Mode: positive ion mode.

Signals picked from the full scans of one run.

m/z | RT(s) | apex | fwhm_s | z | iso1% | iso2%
101.012 | 394 | 7.4e1 | 539 | - | - | -
100.963 | 396 | 4.2e1 | 23 | - | - | -
108.965 | 397 | 3.3e1 | 90 | - | - | -
178.992 | 399 | 3.5e1 | 18 | - | - | -
101.968 | 400 | 6.4e1 | 98 | - | - | -
140.953 | 400 | 6.3e1 | 9 | - | - | -
141.961 | 403 | 5.9e1 | 16 | - | - | -
139.992 | 405 | 7.4e1 | 6 | - | - | -
517.173 | 405 | 5.2e1 | 7 | 1 | 39 | -
142.991 | 405 | 3.3e1 | 29 | - | - | -
125.967 | 406 | 6.4e1 | 73 | - | - | -
178.996 | 407 | 3.1e1 | 7 | - | - | -
100.962 | 409 | 3.6e1 | 55 | - | - | -
141.988 | 415 | 4.4e1 | 33 | - | - | -
141.958 | 417 | 5.1e1 | 22 | - | - | -
140.995 | 420 | 7.5e1 | 5 | - | - | -
113.968 | 422 | 4.9e1 | 11 | - | - | -
113.017 | 425 | 3.3e1 | 54 | - | - | -
140.955 | 426 | 7.7e1 | 52 | - | - | -
186.956 | 429 | 4.3e1 | 16 | - | - | -
186.984 | 429 | 3.9e1 | 12 | - | - | -
142.995 | 431 | 3.4e1 | 11 | - | - | -
113.965 | 434 | 3.4e1 | 11 | - | - | -
141.958 | 436 | 3.9e1 | 7 | - | - | -
158.004 | 437 | 4.0e1 | 11 | - | - | -
182.965 | 439 | 4.7e1 | 53 | - | - | -
125.966 | 440 | 5.0e1 | 9 | - | - | -
178.992 | 440 | 3.4e1 | 53 | - | - | -
125.967 | 443 | 5.7e1 | 165 | - | - | -
142.992 | 446 | 3.7e1 | 17 | - | - | -
137.967 | 449 | 8.0e1 | 355 | - | - | -
141.960 | 456 | 4.8e1 | 22 | - | - | -
158.006 | 456 | 3.4e1 | 22 | - | - | -
182.966 | 460 | 4.8e1 | 21 | - | - | -
142.994 | 462 | 3.2e1 | 10 | - | - | -
548.338 | 463 | 1.9e2 | 6 | - | - | -
186.970 | 463 | 6.8e1 | 10 | - | - | -
178.994 | 463 | 4.0e1 | 60 | - | - | -
549.350 | 464 | 4.1e1 | 10 | - | - | -
114.957 | 464 | 3.2e1 | 10 | - | - | -
100.964 | 465 | 4.3e1 | 8 | - | - | -
101.510 | 470 | 8.7e1 | 534 | - | - | -
101.968 | 471 | 6.6e1 | 68 | - | - | -
113.966 | 471 | 5.1e1 | 145 | - | - | -
140.993 | 480 | 7.7e1 | 11 | - | - | -
153.962 | 481 | 3.7e1 | 138 | - | - | -
142.991 | 483 | 3.7e1 | 31 | - | - | -
112.520 | 483 | 3.6e1 | 34 | - | - | -
100.510 | 487 | 4.1e2 | 593 | - | - | -
141.960 | 487 | 4.8e1 | 27 | - | - | -
145.958 | 489 | 8.2e1 | 24 | 1 | 11 | -
186.973 | 494 | 6.2e1 | 10 | - | - | -
365.229 | 494 | 3.6e1 | 8 | - | - | -
117.965 | 496 | 1.1e2 | 9 | - | - | -
158.965 | 496 | 1.0e2 | 94 | - | - | -
141.956 | 506 | 4.1e1 | 7 | - | - | -
182.965 | 508 | 5.5e1 | 110 | - | - | -
100.961 | 510 | 3.4e1 | 38 | - | - | -
113.019 | 516 | 4.5e1 | 16 | - | - | -
142.994 | 519 | 3.5e1 | 28 | - | - | -
141.959 | 522 | 4.1e1 | 35 | - | - | -
186.986 | 526 | 3.8e1 | 9 | - | - | -
139.991 | 527 | 8.5e1 | 244 | - | - | -
113.017 | 527 | 4.2e1 | 29 | - | - | -
184.988 | 530 | 1.0e2 | 211 | - | - | -
140.996 | 530 | 8.2e1 | 111 | - | - | -
140.999 | 537 | 4.9e1 | 5 | - | - | -
158.006 | 539 | 3.1e1 | 41 | - | - | -
325.042 | 545 | 7.0e1 | 8 | - | - | -
222.053 | 545 | 6.8e1 | 9 | - | - | -
515.061 | 545 | 3.5e1 | 8 | - | - | -
487.104 | 545 | 3.2e1 | 7 | - | - | -
172.976 | 545 | 3.1e1 | 13 | - | - | -
387.180 | 546 | 1.3e3 | 10 | 1 | 31 | 6
121.067 | 546 | 2.8e2 | 8 | 1 | 11 | -
466.227 | 546 | 2.2e2 | 7 | 1 | 31 | -
489.107 | 546 | 2.1e2 | 10 | 1 | 30 | 45
323.045 | 546 | 1.4e2 | 8 | - | - | -
432.242 | 546 | 1.4e2 | 11 | 1 | 31 | -
404.209 | 546 | 1.3e2 | 8 | 1 | 30 | -
105.072 | 546 | 1.3e2 | 8 | 1 | 12 | -
474.254 | 546 | 1.1e2 | 8 | - | - | -
267.125 | 546 | 1.0e2 | 8 | - | - | -
418.226 | 546 | 7.2e1 | 12 | 1 | 34 | -
281.104 | 546 | 5.6e1 | 9 | - | - | -
425.137 | 546 | 5.2e1 | 12 | - | - | -
488.267 | 546 | 5.1e1 | 4 | - | - | -
415.138 | 546 | 4.9e1 | 5 | - | - | -
409.166 | 546 | 4.5e1 | 7 | - | - | -
202.991 | 546 | 3.9e1 | 8 | - | - | -
486.104 | 546 | 3.7e1 | 7 | - | - | -
418.232 | 547 | 8.2e1 | 10 | - | - | -
467.228 | 547 | 7.3e1 | 9 | - | - | -
369.175 | 547 | 5.0e1 | 6 | - | - | -
355.108 | 547 | 4.4e1 | 7 | - | - | -
178.992 | 548 | 3.5e1 | 33 | - | - | -
141.960 | 549 | 4.2e1 | 41 | - | - | -
139.992 | 553 | 8.5e1 | 8 | - | - | -
158.965 | 553 | 7.3e1 | 114 | - | - | -
100.963 | 553 | 3.7e1 | 29 | - | - | -
